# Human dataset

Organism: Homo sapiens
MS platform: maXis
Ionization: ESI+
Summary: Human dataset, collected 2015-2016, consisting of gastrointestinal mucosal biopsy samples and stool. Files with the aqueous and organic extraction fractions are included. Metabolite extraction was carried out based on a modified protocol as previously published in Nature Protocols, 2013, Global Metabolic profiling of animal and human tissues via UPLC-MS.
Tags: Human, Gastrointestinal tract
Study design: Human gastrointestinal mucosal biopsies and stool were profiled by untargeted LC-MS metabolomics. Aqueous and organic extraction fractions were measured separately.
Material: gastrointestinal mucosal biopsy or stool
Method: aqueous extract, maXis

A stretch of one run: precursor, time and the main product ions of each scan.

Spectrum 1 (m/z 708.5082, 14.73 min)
mz[186.116] = 6 / mz[219.170] = 5 / mz[261.130] = 6 / mz[319.193] = 6 / mz[389.259] = 6 / mz[400.277] = 6 / mz[439.207] = 22 / mz[440.203] = 14 / mz[474.827] = 7 / mz[479.308] = 5 / mz[490.461] = 7 / mz[495.261] = 53 / mz[496.268] = 19 / mz[497.269] = 12 / mz[504.560] = 6 / mz[533.848] = 6 / mz[537.237] = 8 / mz[540.651] = 7 / mz[551.327] = 100 / mz[552.330] = 41 / mz[553.322] = 14 / mz[607.390] = 79 / mz[607.471] = 10 / mz[608.392] = 24 / mz[631.329] = 6 / mz[643.907] = 6 / mz[663.454] = 62 / mz[664.453] = 15 / mz[665.453] = 8 / mz[679.480] = 6 / mz[706.147] = 18 / mz[706.482] = 49 / mz[706.671] = 6 / mz[706.811] = 19 / mz[706.977] = 6 / mz[708.500] = 10

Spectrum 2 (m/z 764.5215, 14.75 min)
mz[99.085] = 9 / mz[101.069] = 21 / mz[117.093] = 14 / mz[131.104] = 9 / mz[133.083] = 10 / mz[195.142] = 9 / mz[233.175] = 9 / mz[313.199] = 14 / mz[322.205] = 9 / mz[383.226] = 9 / mz[409.259] = 11 / mz[438.287] = 13 / mz[447.286] = 8 / mz[467.301] = 11 / mz[503.997] = 10 / mz[505.322] = 11 / mz[529.822] = 10 / mz[542.689] = 8 / mz[563.392] = 10 / mz[583.390] = 11 / mz[601.213] = 8 / mz[626.392] = 8 / mz[638.410] = 9 / mz[706.481] = 8 / mz[743.424] = 10 / mz[760.524] = 8 / mz[760.890] = 9 / mz[761.788] = 9 / mz[762.739] = 8 / mz[764.523] = 100

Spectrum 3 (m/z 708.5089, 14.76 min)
mz[323.203] = 5 / mz[337.925] = 4 / mz[340.157] = 5 / mz[383.136] = 6 / mz[384.146] = 6 / mz[389.252] = 6 / mz[391.920] = 4 / mz[439.204] = 24 / mz[440.197] = 6 / mz[441.216] = 5 / mz[446.299] = 5 / mz[455.945] = 4 / mz[495.265] = 100 / mz[495.360] = 5 / mz[496.269] = 39 / mz[497.276] = 9 / mz[499.988] = 4 / mz[551.327] = 86 / mz[552.328] = 42 / mz[553.337] = 8 / mz[607.390] = 92 / mz[608.390] = 49 / mz[609.399] = 12 / mz[618.904] = 4 / mz[663.452] = 69 / mz[664.364] = 5 / mz[664.452] = 30 / mz[665.456] = 13 / mz[666.467] = 5 / mz[689.711] = 4 / mz[706.137] = 6 / mz[706.478] = 32 / mz[706.691] = 5 / mz[706.810] = 13 / mz[706.971] = 5 / mz[708.502] = 8

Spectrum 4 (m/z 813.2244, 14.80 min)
mz[411.192] = 15 / mz[412.226] = 13 / mz[420.258] = 13 / mz[437.314] = 18 / mz[439.297] = 19 / mz[465.652] = 13 / mz[496.313] = 13 / mz[551.370] = 16 / mz[623.641] = 14 / mz[629.435] = 13 / mz[655.769] = 18 / mz[686.104] = 15 / mz[703.705] = 14 / mz[727.298] = 17 / mz[736.737] = 13 / mz[739.284] = 16 / mz[739.494] = 15 / mz[748.490] = 14 / mz[760.520] = 20 / mz[761.993] = 14 / mz[769.262] = 13 / mz[772.534] = 16 / mz[778.125] = 13 / mz[778.457] = 14 / mz[778.508] = 13 / mz[780.687] = 14 / mz[792.867] = 14 / mz[796.278] = 15 / mz[797.340] = 15 / mz[809.723] = 16 / mz[810.935] = 14 / mz[813.220] = 100

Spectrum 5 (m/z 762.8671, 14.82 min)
mz[101.074] = 65 / mz[117.088] = 42 / mz[351.223] = 43 / mz[380.244] = 63 / mz[381.241] = 61 / mz[405.734] = 43 / mz[409.259] = 62 / mz[438.276] = 50 / mz[447.288] = 46 / mz[458.810] = 44 / mz[467.302] = 55 / mz[473.319] = 42 / mz[496.322] = 73 / mz[525.347] = 51 / mz[525.862] = 70 / mz[563.386] = 100 / mz[583.395] = 42 / mz[583.890] = 52 / mz[641.449] = 48 / mz[726.907] = 44 / mz[727.701] = 44 / mz[737.514] = 44 / mz[757.550] = 49 / mz[759.510] = 56 / mz[759.578] = 43 / mz[759.846] = 44 / mz[760.519] = 78

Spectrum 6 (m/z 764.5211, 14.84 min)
mz[117.091] = 7 / mz[209.138] = 4 / mz[233.175] = 4 / mz[267.185] = 4 / mz[313.195] = 4 / mz[351.720] = 5 / mz[380.745] = 3 / mz[389.249] = 4 / mz[438.289] = 8 / mz[447.297] = 4 / mz[467.311] = 7 / mz[514.312] = 3 / mz[536.329] = 3 / mz[642.423] = 4 / mz[678.836] = 4 / mz[679.467] = 3 / mz[705.692] = 4 / mz[725.731] = 3 / mz[737.507] = 4 / mz[749.100] = 4 / mz[753.699] = 3 / mz[757.510] = 3 / mz[758.147] = 4 / mz[761.252] = 3 / mz[761.513] = 6 / mz[761.737] = 4 / mz[762.002] = 5 / mz[762.126] = 7 / mz[762.498] = 7 / mz[762.746] = 3 / mz[762.897] = 4 / mz[764.522] = 100

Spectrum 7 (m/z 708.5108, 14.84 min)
mz[180.084] = 15 / mz[225.040] = 19 / mz[438.359] = 15 / mz[439.195] = 30 / mz[495.265] = 45 / mz[496.268] = 27 / mz[509.327] = 17 / mz[525.868] = 16 / mz[551.326] = 60 / mz[552.332] = 20 / mz[556.359] = 15 / mz[572.086] = 16 / mz[596.382] = 18 / mz[607.390] = 79 / mz[608.395] = 49 / mz[609.405] = 19 / mz[635.923] = 17 / mz[641.909] = 17 / mz[649.433] = 15 / mz[663.459] = 60 / mz[664.449] = 39 / mz[670.421] = 16 / mz[687.134] = 26 / mz[697.090] = 17 / mz[698.862] = 16 / mz[706.141] = 51 / mz[706.227] = 28 / mz[706.477] = 75 / mz[706.587] = 15 / mz[706.718] = 17 / mz[706.807] = 100 / mz[706.955] = 16

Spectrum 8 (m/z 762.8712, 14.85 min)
mz[273.192] = 38 / mz[409.262] = 45 / mz[438.283] = 40 / mz[439.293] = 48 / mz[447.284] = 58 / mz[467.308] = 100 / mz[496.341] = 54 / mz[496.820] = 46 / mz[505.331] = 40 / mz[506.332] = 45 / mz[525.344] = 52 / mz[526.353] = 44 / mz[606.378] = 47 / mz[621.408] = 85 / mz[706.133] = 43 / mz[706.810] = 45 / mz[719.494] = 41 / mz[725.234] = 38 / mz[728.517] = 38 / mz[728.995] = 38 / mz[731.954] = 42 / mz[740.166] = 39 / mz[759.504] = 49 / mz[759.854] = 51 / mz[760.189] = 47 / mz[760.303] = 48

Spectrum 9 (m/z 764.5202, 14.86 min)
mz[117.090] = 5 / mz[186.124] = 3 / mz[215.152] = 4 / mz[351.236] = 5 / mz[351.709] = 3 / mz[381.254] = 3 / mz[447.291] = 6 / mz[496.332] = 4 / mz[505.361] = 4 / mz[506.355] = 3 / mz[545.340] = 4 / mz[554.359] = 4 / mz[554.871] = 3 / mz[563.386] = 4 / mz[625.786] = 3 / mz[641.434] = 5 / mz[659.760] = 3 / mz[679.466] = 6 / mz[682.452] = 3 / mz[693.464] = 3 / mz[699.872] = 3 / mz[706.164] = 5 / mz[708.200] = 3 / mz[709.960] = 4 / mz[721.781] = 3 / mz[722.492] = 3 / mz[736.484] = 3 / mz[738.530] = 5 / mz[758.761] = 3 / mz[761.000] = 3 / mz[761.329] = 3 / mz[762.246] = 5 / mz[762.292] = 9 / mz[764.522] = 100

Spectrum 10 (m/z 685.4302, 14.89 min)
mz[175.132] = 16 / mz[185.110] = 16 / mz[186.124] = 16 / mz[191.170] = 16 / mz[197.121] = 15 / mz[360.010] = 15 / mz[387.919] = 15 / mz[392.258] = 16 / mz[403.265] = 15 / mz[417.764] = 15 / mz[423.344] = 15 / mz[429.270] = 16 / mz[432.777] = 18 / mz[483.295] = 14 / mz[487.842] = 15 / mz[496.323] = 22 / mz[527.324] = 17 / mz[531.674] = 21 / mz[534.588] = 16 / mz[567.682] = 19 / mz[628.911] = 15 / mz[661.940] = 17 / mz[667.440] = 15 / mz[678.966] = 16 / mz[682.452] = 19 / mz[685.435] = 100

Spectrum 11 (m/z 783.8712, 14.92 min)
mz[172.111] = 17 / mz[188.109] = 17 / mz[214.143] = 15 / mz[215.167] = 15 / mz[228.817] = 16 / mz[230.168] = 17 / mz[348.217] = 14 / mz[380.744] = 15 / mz[425.935] = 17 / mz[446.253] = 19 / mz[502.661] = 15 / mz[525.853] = 18 / mz[565.379] = 16 / mz[577.047] = 15 / mz[578.995] = 15 / mz[591.396] = 18 / mz[606.034] = 16 / mz[641.934] = 15 / mz[725.496] = 14 / mz[725.818] = 24 / mz[736.548] = 15 / mz[743.717] = 15 / mz[748.392] = 14 / mz[753.294] = 16 / mz[753.906] = 20 / mz[754.283] = 17 / mz[761.894] = 15 / mz[764.189] = 48 / mz[764.510] = 24 / mz[764.858] = 15 / mz[765.557] = 14 / mz[776.777] = 19 / mz[780.019] = 15 / mz[782.122] = 15 / mz[782.307] = 33 / mz[783.862] = 100

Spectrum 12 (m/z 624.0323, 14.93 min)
mz[331.952] = 2 / mz[393.967] = 3 / mz[455.992] = 4 / mz[475.993] = 6 / mz[477.988] = 4 / mz[540.005] = 15 / mz[558.018] = 5 / mz[622.028] = 100 / mz[624.036] = 3

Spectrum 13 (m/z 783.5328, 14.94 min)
mz[166.128] = 9 / mz[186.124] = 9 / mz[215.129] = 9 / mz[331.230] = 9 / mz[388.221] = 9 / mz[389.253] = 9 / mz[409.268] = 13 / mz[409.764] = 19 / mz[410.765] = 10 / mz[422.930] = 10 / mz[438.293] = 14 / mz[491.057] = 11 / mz[541.026] = 9 / mz[563.392] = 14 / mz[577.358] = 10 / mz[625.746] = 9 / mz[641.410] = 9 / mz[686.130] = 9 / mz[719.496] = 11 / mz[726.161] = 9 / mz[726.832] = 9 / mz[739.484] = 9 / mz[750.906] = 9 / mz[764.189] = 21 / mz[764.526] = 11 / mz[764.747] = 9 / mz[764.839] = 9 / mz[773.508] = 10 / mz[779.720] = 11 / mz[780.848] = 9 / mz[783.536] = 100

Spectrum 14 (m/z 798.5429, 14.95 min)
mz[157.129] = 10 / mz[161.100] = 10 / mz[206.138] = 11 / mz[410.450] = 11 / mz[436.283] = 10 / mz[438.288] = 13 / mz[445.253] = 13 / mz[480.311] = 11 / mz[495.260] = 13 / mz[503.684] = 10 / mz[539.014] = 11 / mz[547.875] = 12 / mz[558.868] = 13 / mz[605.902] = 10 / mz[634.411] = 14 / mz[667.096] = 13 / mz[680.434] = 12 / mz[744.837] = 20 / mz[745.159] = 10 / mz[745.516] = 17 / mz[750.015] = 11 / mz[751.755] = 10 / mz[754.262] = 14 / mz[754.799] = 12 / mz[755.175] = 10 / mz[755.482] = 11 / mz[762.488] = 12 / mz[764.804] = 10 / mz[781.499] = 11 / mz[782.339] = 11 / mz[786.704] = 15 / mz[790.510] = 11 / mz[793.136] = 12 / mz[795.245] = 11 / mz[796.958] = 11 / mz[798.538] = 100

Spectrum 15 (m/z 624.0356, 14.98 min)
mz[309.951] = 2 / mz[393.969] = 3 / mz[415.973] = 2 / mz[455.987] = 4 / mz[475.999] = 5 / mz[477.989] = 6 / mz[540.001] = 12 / mz[541.011] = 2 / mz[558.013] = 2 / mz[622.028] = 100 / mz[624.035] = 3

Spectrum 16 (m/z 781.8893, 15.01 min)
mz[244.169] = 38 / mz[302.209] = 61 / mz[322.205] = 37 / mz[329.191] = 54 / mz[351.217] = 40 / mz[389.247] = 44 / mz[393.241] = 38 / mz[400.771] = 38 / mz[409.276] = 38 / mz[409.761] = 47 / mz[467.318] = 38 / mz[525.329] = 38 / mz[582.376] = 39 / mz[582.866] = 38 / mz[583.383] = 45 / mz[662.780] = 39 / mz[679.490] = 37 / mz[721.957] = 41 / mz[739.487] = 41 / mz[744.065] = 43 / mz[746.874] = 37 / mz[768.259] = 43 / mz[771.702] = 47 / mz[778.860] = 77 / mz[779.180] = 69 / mz[779.507] = 100 / mz[779.551] = 62 / mz[779.787] = 46 / mz[779.871] = 66 / mz[780.050] = 42 / mz[780.098] = 39

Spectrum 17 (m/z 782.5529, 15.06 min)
mz[175.138] = 89 / mz[378.898] = 69 / mz[447.293] = 68 / mz[458.806] = 68 / mz[466.330] = 68 / mz[504.320] = 75 / mz[602.874] = 65 / mz[641.410] = 63 / mz[642.449] = 67 / mz[674.213] = 81 / mz[725.502] = 64 / mz[726.155] = 100 / mz[737.474] = 93 / mz[739.019] = 67 / mz[740.016] = 73 / mz[747.314] = 69 / mz[747.907] = 65 / mz[753.923] = 79 / mz[764.187] = 67 / mz[765.274] = 63 / mz[770.706] = 67 / mz[770.941] = 64 / mz[773.364] = 70 / mz[777.759] = 70 / mz[779.515] = 71 / mz[782.547] = 72

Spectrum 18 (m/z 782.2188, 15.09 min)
mz[175.130] = 42 / mz[185.110] = 42 / mz[275.912] = 47 / mz[290.011] = 44 / mz[389.249] = 50 / mz[392.267] = 43 / mz[408.256] = 41 / mz[409.258] = 70 / mz[435.265] = 43 / mz[438.285] = 45 / mz[467.796] = 44 / mz[525.361] = 41 / mz[554.363] = 63 / mz[556.725] = 43 / mz[577.363] = 41 / mz[667.199] = 43 / mz[679.452] = 46 / mz[687.134] = 42 / mz[721.236] = 49 / mz[725.518] = 41 / mz[729.216] = 49 / mz[739.744] = 41 / mz[739.987] = 85 / mz[741.890] = 53 / mz[768.049] = 46 / mz[778.898] = 48 / mz[779.218] = 60 / mz[779.375] = 41 / mz[779.496] = 77 / mz[779.748] = 47 / mz[779.873] = 54 / mz[780.123] = 70 / mz[780.518] = 100

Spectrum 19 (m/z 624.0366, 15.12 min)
mz[289.945] = 3 / mz[331.953] = 3 / mz[393.976] = 4 / mz[455.988] = 2 / mz[475.994] = 4 / mz[477.989] = 6 / mz[540.008] = 17 / mz[541.006] = 3 / mz[558.017] = 5 / mz[622.029] = 100 / mz[624.031] = 3

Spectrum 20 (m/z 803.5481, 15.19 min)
mz[115.080] = 32 / mz[187.127] = 32 / mz[248.167] = 37 / mz[330.195] = 32 / mz[346.184] = 36 / mz[351.239] = 30 / mz[360.210] = 31 / mz[438.305] = 30 / mz[440.261] = 31 / mz[447.288] = 30 / mz[506.340] = 46 / mz[508.654] = 33 / mz[542.328] = 32 / mz[553.349] = 37 / mz[558.045] = 31 / mz[566.360] = 33 / mz[586.701] = 39 / mz[610.408] = 33 / mz[611.997] = 29 / mz[629.910] = 43 / mz[659.096] = 30 / mz[745.156] = 29 / mz[750.653] = 29 / mz[778.819] = 31 / mz[783.545] = 61 / mz[783.856] = 34 / mz[783.904] = 32 / mz[784.185] = 29 / mz[784.544] = 29 / mz[788.133] = 31 / mz[799.651] = 33 / mz[800.118] = 29 / mz[801.188] = 39 / mz[803.545] = 100

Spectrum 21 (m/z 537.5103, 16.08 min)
mz[105.992] = 8 / mz[115.962] = 10 / mz[121.102] = 8 / mz[185.045] = 10 / mz[185.888] = 8 / mz[187.127] = 8 / mz[199.115] = 8 / mz[207.962] = 8 / mz[237.058] = 8 / mz[249.017] = 10 / mz[256.912] = 10 / mz[264.262] = 9 / mz[268.830] = 8 / mz[282.305] = 8 / mz[284.805] = 7 / mz[313.273] = 7 / mz[318.792] = 9 / mz[319.799] = 8 / mz[340.287] = 14 / mz[355.310] = 50 / mz[356.309] = 7 / mz[365.149] = 10 / mz[369.162] = 7 / mz[369.320] = 17 / mz[372.164] = 8 / mz[401.967] = 8 / mz[414.153] = 8 / mz[426.783] = 9 / mz[430.991] = 8 / mz[470.121] = 11 / mz[479.374] = 7 / mz[509.297] = 9 / mz[521.405] = 8 / mz[535.260] = 8 / mz[535.505] = 7 / mz[537.513] = 100

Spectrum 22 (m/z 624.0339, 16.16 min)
mz[268.991] = 2 / mz[393.965] = 5 / mz[413.974] = 4 / mz[415.976] = 3 / mz[455.990] = 2 / mz[475.995] = 4 / mz[477.987] = 6 / mz[540.005] = 15 / mz[558.016] = 5 / mz[622.029] = 100 / mz[624.029] = 4

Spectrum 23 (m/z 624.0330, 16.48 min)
mz[393.968] = 3 / mz[413.974] = 2 / mz[455.986] = 2 / mz[475.993] = 3 / mz[477.988] = 4 / mz[540.004] = 11 / mz[558.015] = 4 / mz[622.028] = 100 / mz[624.033] = 2

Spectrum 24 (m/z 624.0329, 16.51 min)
mz[393.970] = 3 / mz[455.988] = 3 / mz[475.992] = 3 / mz[477.988] = 5 / mz[540.004] = 13 / mz[541.006] = 2 / mz[558.015] = 4 / mz[622.028] = 100 / mz[624.032] = 2

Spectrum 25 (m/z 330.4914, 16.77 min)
mz[112.990] = 20 / mz[128.873] = 22 / mz[128.963] = 12 / mz[138.087] = 11 / mz[145.022] = 12 / mz[156.864] = 15 / mz[160.999] = 11 / mz[162.876] = 12 / mz[163.877] = 11 / mz[172.862] = 100 / mz[174.871] = 17 / mz[174.896] = 13 / mz[174.926] = 11 / mz[176.803] = 11 / mz[179.001] = 12 / mz[180.887] = 11 / mz[186.876] = 19 / mz[190.871] = 91 / mz[193.884] = 13 / mz[200.866] = 39 / mz[201.865] = 15 / mz[202.873] = 71 / mz[203.026] = 12 / mz[203.871] = 13 / mz[208.882] = 61 / mz[209.883] = 37 / mz[218.874] = 29 / mz[226.892] = 75 / mz[228.872] = 15 / mz[236.874] = 36 / mz[246.859] = 80 / mz[256.895] = 12 / mz[264.870] = 46 / mz[282.880] = 30 / mz[304.055] = 12 / mz[319.765] = 12

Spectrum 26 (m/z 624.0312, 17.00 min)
mz[393.968] = 3 / mz[455.986] = 3 / mz[475.992] = 3 / mz[477.987] = 5 / mz[540.004] = 11 / mz[558.013] = 4 / mz[622.028] = 100 / mz[624.031] = 2
